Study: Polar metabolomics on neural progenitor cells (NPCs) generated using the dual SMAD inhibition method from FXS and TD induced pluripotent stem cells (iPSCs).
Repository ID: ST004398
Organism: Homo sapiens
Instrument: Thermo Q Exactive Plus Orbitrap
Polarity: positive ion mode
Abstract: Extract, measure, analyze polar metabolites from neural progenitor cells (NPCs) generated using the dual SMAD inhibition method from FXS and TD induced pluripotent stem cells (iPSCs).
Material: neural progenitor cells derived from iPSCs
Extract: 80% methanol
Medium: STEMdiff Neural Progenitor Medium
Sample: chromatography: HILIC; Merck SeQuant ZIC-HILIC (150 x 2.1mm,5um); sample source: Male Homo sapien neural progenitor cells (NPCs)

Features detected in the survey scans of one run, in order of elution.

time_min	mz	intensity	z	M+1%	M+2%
4.78	211.133	5.9e4	-	-	-
4.78	222.149	5.6e4	-	-	-
4.78	182.081	5.3e4	-	-	-
4.78	167.118	5.2e4	-	-	-
4.78	169.097	4.8e4	-	-	-
4.78	140.107	4.4e4	-	-	-
4.80	86.061	5.4e5	-	-	-
4.80	144.081	4.8e5	-	-	-
4.80	149.060	4.6e5	-	-	-
4.80	107.049	4.6e5	-	-	-
4.80	190.086	2.6e5	-	-	-
4.80	91.055	2.4e5	-	-	-
4.80	387.271	1.9e5	-	-	-
4.80	397.110	1.7e5	-	-	-
4.80	387.194	1.3e5	-	-	-
4.80	105.070	9.9e4	-	-	-
4.80	73.085	9.3e4	-	-	-
4.80	227.139	7.5e4	-	-	-
4.80	174.076	7.1e4	-	-	-
4.80	150.027	6.0e4	-	-	-
4.80	270.109	5.7e4	-	-	-
4.80	168.065	4.8e4	-	-	-
4.82	131.049	3.7e5	-	-	-
4.82	101.071	2.8e5	-	-	-
4.82	207.113	2.3e5	-	-	-
4.82	147.113	2.0e5	-	-	-
4.82	167.083	1.5e5	-	-	-
4.82	226.024	1.2e5	-	-	-
4.82	121.078	1.0e5	-	-	-
4.82	175.108	9.5e4	-	-	-
4.82	244.063	7.9e4	-	-	-
4.82	121.065	6.5e4	-	-	-
4.82	408.272	6.0e4	-	-	-
4.82	192.102	5.4e4	-	-	-
4.82	150.055	5.3e4	-	-	-
4.85	250.051	3.7e5	-	-	-
4.85	156.065	1.4e5	-	-	-
4.85	72.045	1.2e5	-	-	-
4.85	209.069	7.6e4	-	-	-
4.85	160.116	7.4e4	-	-	-
4.85	93.070	6.8e4	-	-	-
4.85	242.158	6.1e4	-	-	-
4.85	184.073	6.1e4	-	-	-
4.85	400.887	6.0e4	-	-	-
4.85	164.115	5.6e4	-	-	-
4.85	122.060	5.3e4	-	-	-
4.85	215.103	5.3e4	-	-	-
4.85	105.066	5.0e4	-	-	-
4.85	150.091	4.4e4	-	-	-
4.85	173.128	4.3e4	-	-	-
4.85	276.137	3.9e4	-	-	-
4.87	276.144	1.7e5	-	-	-
4.87	533.442	6.3e4	-	-	-
4.87	152.038	4.9e4	-	-	-
4.87	134.027	4.8e4	-	-	-
4.87	155.093	4.3e4	-	-	-
4.87	144.077	4.0e4	-	-	-
4.90	229.154	2.0e5	-	-	-
4.90	261.121	1.1e5	-	-	-
4.90	382.876	6.5e4	-	-	-
4.90	305.303	6.2e4	-	-	-
4.90	286.237	5.5e4	-	-	-
4.90	187.108	5.5e4	-	-	-
4.90	133.069	4.5e4	-	-	-
4.92	117.102	2.8e5	-	-	-
4.92	189.073	2.0e5	-	-	-
4.92	167.092	1.3e5	-	-	-
4.92	255.145	6.9e4	-	-	-
4.92	351.162	5.7e4	-	-	-
4.92	203.139	5.0e4	-	-	-
4.92	216.158	4.9e4	-	-	-
4.94	294.154	5.0e5	1	17	-
4.94	123.067	1.3e5	-	-	-
4.94	316.136	8.0e4	-	-	-
4.97	118.069	5.1e4	-	-	-
4.99	84.056	1.4e5	-	-	-
4.99	305.157	7.5e4	-	-	-
4.99	132.121	7.0e4	-	-	-
4.99	253.121	6.5e4	-	-	-
4.99	206.040	6.4e4	-	-	-
4.99	183.088	6.3e4	-	-	-
4.99	133.097	5.5e4	-	-	-
4.99	278.202	5.1e4	-	-	-
4.99	115.050	4.4e4	-	-	-
4.99	188.107	4.2e4	-	-	-
5.02	139.098	3.6e5	-	-	-
5.02	266.053	3.5e5	-	-	-
5.02	149.074	1.8e5	-	-	-
5.02	144.927	1.7e5	-	-	-
5.02	322.106	1.6e5	-	-	-
5.02	164.093	1.2e5	-	-	-
5.02	141.066	1.1e5	-	-	-
5.02	71.074	8.9e4	-	-	-
5.02	185.111	8.6e4	-	-	-
5.02	116.107	8.5e4	-	-	-
5.02	344.088	8.4e4	-	-	-
5.02	112.046	7.9e4	-	-	-
5.02	93.041	7.0e4	-	-	-
5.02	190.050	6.9e4	-	-	-
5.02	154.990	6.3e4	-	-	-
